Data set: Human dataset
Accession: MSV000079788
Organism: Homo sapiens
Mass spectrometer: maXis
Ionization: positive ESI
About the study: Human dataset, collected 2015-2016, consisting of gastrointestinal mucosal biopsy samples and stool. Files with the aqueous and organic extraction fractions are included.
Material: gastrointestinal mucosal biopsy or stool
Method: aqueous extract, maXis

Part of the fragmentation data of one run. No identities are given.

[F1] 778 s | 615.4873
615.4874 100
599.2396 5
531.2322 5
393.9893 5
339.3056 5
339.2590 16
337.2467 7
337.2184 5
286.2834 4
280.2541 5
258.9487 5
244.1796 5
239.1366 5
168.0450 5
167.1572 6
157.1349 5
153.0872 5
141.1242 5

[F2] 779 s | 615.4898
615.4844 100
551.3813 5
540.0305 5
533.2178 5
444.4791 5
421.1394 6
391.3895 5
339.2556 28
337.2366 12
331.9644 6
281.2545 7
281.0032 6
273.0630 6
240.2075 6
218.0182 6
212.1789 6
187.0095 6
155.1428 6

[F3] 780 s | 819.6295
819.6294 100
683.0465 4
633.5893 5
540.5179 4
476.3091 4
470.6559 6
356.0915 3
306.0211 4
295.2964 4
292.9976 4
287.1712 4
186.0810 11
185.0814 6
184.0763 11
149.1240 4
146.9185 3
125.0075 4
102.0680 4

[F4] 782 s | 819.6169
819.6168 100
744.3209 3
682.3480 4
634.5696 6
453.1057 3
448.3876 4
418.3868 3
414.2678 5
369.2216 4
286.2722 4
285.2910 4
283.1228 4
241.1172 4
208.0674 4
185.0748 6
184.0717 25
140.1559 4
139.9160 4

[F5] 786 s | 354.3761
354.3771 100
297.2134 7
285.2917 13
284.2979 44
280.2228 6
265.2646 10
264.2726 9
231.1558 6
222.2523 8
201.1599 6
199.1436 7
185.1512 6
185.0539 6
184.0747 21
125.8615 6
125.0068 13
115.9640 9
97.0988 6

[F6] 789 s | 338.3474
338.3504 100
336.1720 51
303.3030 62
243.0939 45
184.1572 52
177.1586 45
175.1509 45
149.1377 91
139.1125 78
138.0876 48
137.0819 45
135.1196 55
109.0997 62
107.0847 73
95.0837 47
93.0689 49
91.0557 76
90.0494 45

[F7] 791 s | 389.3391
345.2574 9
337.2249 10
294.1227 9
257.2603 10
242.9427 8
211.1502 8
193.1848 11
185.0230 8
184.8878 14
150.0236 9
149.1367 9
149.0254 100
147.1311 11
134.0442 9
126.0076 8
119.9591 9
111.0395 8
109.1038 8

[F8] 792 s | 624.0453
624.0485 4
622.0421 100
558.0298 5
541.0239 3
540.0185 15
477.9972 7
476.0031 5
455.9958 3
415.9812 4
413.9867 3
393.9794 5
351.9691 2
331.9611 2

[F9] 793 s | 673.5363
673.5349 100
669.4800 13
668.1882 10
584.5331 6
536.5134 6
415.3109 7
394.2882 7
333.2901 6
313.2673 8
305.9956 9
282.2795 16
267.1196 8
264.1423 9
247.0568 7
204.0654 7
164.9249 6
115.1258 8
109.1045 7

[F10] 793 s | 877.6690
877.6810 100
662.5736 9
619.5435 7
604.5840 8
584.4322 8
479.8331 7
351.2522 7
335.0634 8
314.9442 8
312.1776 7
301.1503 7
284.8135 7
284.0056 9
273.1965 9
268.0072 7
190.9046 8
184.0697 15
104.1092 7

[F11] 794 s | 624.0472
624.0471 4
622.0430 100
558.0297 6
541.0231 3
540.0174 16
478.0021 6
476.0042 4
455.9993 4
415.9841 3
413.9887 3
393.9798 5
331.9622 2

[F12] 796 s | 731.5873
731.5828 27
446.7804 3
365.3051 3
339.2897 3
338.2750 4
337.3454 3
337.2788 8
321.1925 3
292.9199 3
221.1493 3
185.0823 4
184.8950 3
184.1094 7
184.0778 100
167.0386 3
166.0665 3
124.9991 6
84.1189 3

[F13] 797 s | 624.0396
624.0425 3
622.0358 100
558.0245 7
541.0146 3
540.0126 16
477.9919 8
475.9995 4
455.9928 5
415.9749 3
413.9818 4
393.9750 3
331.9583 3
289.9464 2

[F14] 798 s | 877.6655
877.6656 100
682.0597 8
593.2828 9
551.5204 8
494.2300 10
446.7484 11
441.3533 8
441.2907 8
440.7397 9
379.3782 9
351.2477 9
321.2624 11
231.0779 9
184.8814 8
147.1085 9
146.9109 8
131.1070 9
56.0158 9

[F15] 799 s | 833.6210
833.6282 100
657.1035 8
651.6728 7
559.2593 6
524.0768 7
522.6262 6
501.2063 7
479.7076 7
462.4298 7
432.1656 6
396.0760 8
387.3425 6
367.8993 7
310.0204 7
300.9460 7
184.0727 33
176.1380 7
164.1048 7

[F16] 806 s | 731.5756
731.5833 36
729.4567 4
713.2884 4
590.5946 5
589.5682 5
494.3495 4
417.2942 4
339.2961 6
338.2852 5
337.2714 5
325.1643 4
307.3009 6
268.8214 4
186.0065 4
185.0818 7
184.0763 100
125.0047 4
97.1039 4

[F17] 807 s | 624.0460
624.0424 3
622.0427 100
558.0270 6
541.0177 3
540.0183 17
478.0001 8
476.0032 5
455.9948 3
415.9828 3
413.9856 3
393.9806 6
331.9607 2
289.9489 3

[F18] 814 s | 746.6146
746.6201 30
663.7808 15
607.5808 21
606.5884 54
605.5833 100
540.0200 14
539.3642 14
471.1429 15
340.2957 14
308.3108 18
300.3204 15
267.2772 19
265.2635 26
197.1387 15
184.0839 62
157.0024 14
135.1267 14
96.0974 20

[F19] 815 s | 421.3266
421.3269 100
399.2050 4
391.2894 5
374.2642 4
366.2661 13
365.2610 39
326.1853 5
315.1228 4
310.2650 4
309.3623 4
309.1998 12
285.1039 5
221.1520 4
173.1222 4
149.0271 23
146.9944 4
133.1098 4
116.9802 5

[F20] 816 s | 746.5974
746.6074 23
744.5284 13
606.5743 26
605.5660 100
603.5665 15
474.3450 15
409.2886 14
383.3558 13
339.3079 14
331.9511 15
265.2692 20
246.1404 14
191.1360 18
185.0784 13
184.0812 93
179.1812 14
149.1362 14
121.1052 14

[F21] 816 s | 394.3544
394.3550 100
355.2059 1
343.7462 1
324.2702 2
323.2633 8
322.2608 14
284.2986 1
252.1827 1
251.7468 1
250.1638 1
220.1236 1
216.9529 1
212.8210 1
191.1062 1
185.2050 1
135.1032 2
134.0984 13
111.0797 1

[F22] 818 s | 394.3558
394.3554 100
324.2675 2
323.2665 8
322.2600 16
252.1783 1
251.1727 1
135.1023 3
134.0991 22
106.0646 1

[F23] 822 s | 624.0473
624.0506 4
622.0419 100
558.0278 5
540.0168 15
477.9999 6
476.0032 3
455.9979 4
415.9820 3
413.9886 2
393.9788 5
351.9683 2

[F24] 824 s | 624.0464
624.0494 3
622.0414 100
558.0284 6
541.0207 3
540.0170 16
477.9981 8
476.0034 5
455.9966 4
415.9825 3
413.9848 3
393.9777 4
351.9670 3
331.9594 3
289.9480 2

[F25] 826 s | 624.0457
624.0461 3
622.0411 100
558.0241 6
541.0137 3
540.0176 18
477.9998 7
476.0012 5
455.9973 4
415.9796 2
413.9862 3
393.9769 4
351.9678 2
331.9604 3

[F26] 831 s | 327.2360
327.2369 100
325.2265 18
261.9086 16
259.1608 12
257.2731 16
234.9113 15
228.8994 13
217.8904 14
192.8782 14
187.2332 15
162.1003 12
156.0981 13
115.9587 12
105.0664 14
98.9912 14
95.0868 14
53.0236 14
49.0298 12

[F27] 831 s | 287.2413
287.2432 100
285.2262 22
215.1810 13
210.8817 22
201.1280 17
191.1457 17
186.1399 17
175.1487 17
173.1329 15
171.1214 35
165.1388 13
161.1400 15
159.1149 15
147.1208 17
135.0874 15
121.1026 14
109.1026 14
107.0818 19

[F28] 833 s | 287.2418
287.2418 100
285.2274 41
269.2292 36
217.1630 21
213.1671 16
210.8897 20
189.1694 19
171.1265 18
159.1236 29
151.1142 21
147.1272 20
145.1115 16
144.0848 16
143.0863 23
135.1165 17
121.1038 25
117.0723 21
107.0840 16

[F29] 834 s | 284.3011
253.1734 59
227.1428 68
211.1235 59
201.1325 85
198.1032 58
171.0818 76
161.1072 67
159.1214 84
157.1072 62
155.0881 59
143.0841 55
131.0896 55
121.1057 72
113.0595 60
109.1000 70
109.0668 86
107.0840 73
105.0725 100

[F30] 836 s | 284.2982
284.2943 100
228.9007 37
217.1634 33
213.1637 39
199.1504 39
192.8707 35
177.1363 44
174.1058 51
173.1372 49
173.0960 30
170.1523 32
164.1211 30
163.1145 39
159.1198 41
157.1041 87
141.0674 42
136.0678 42
135.1206 33
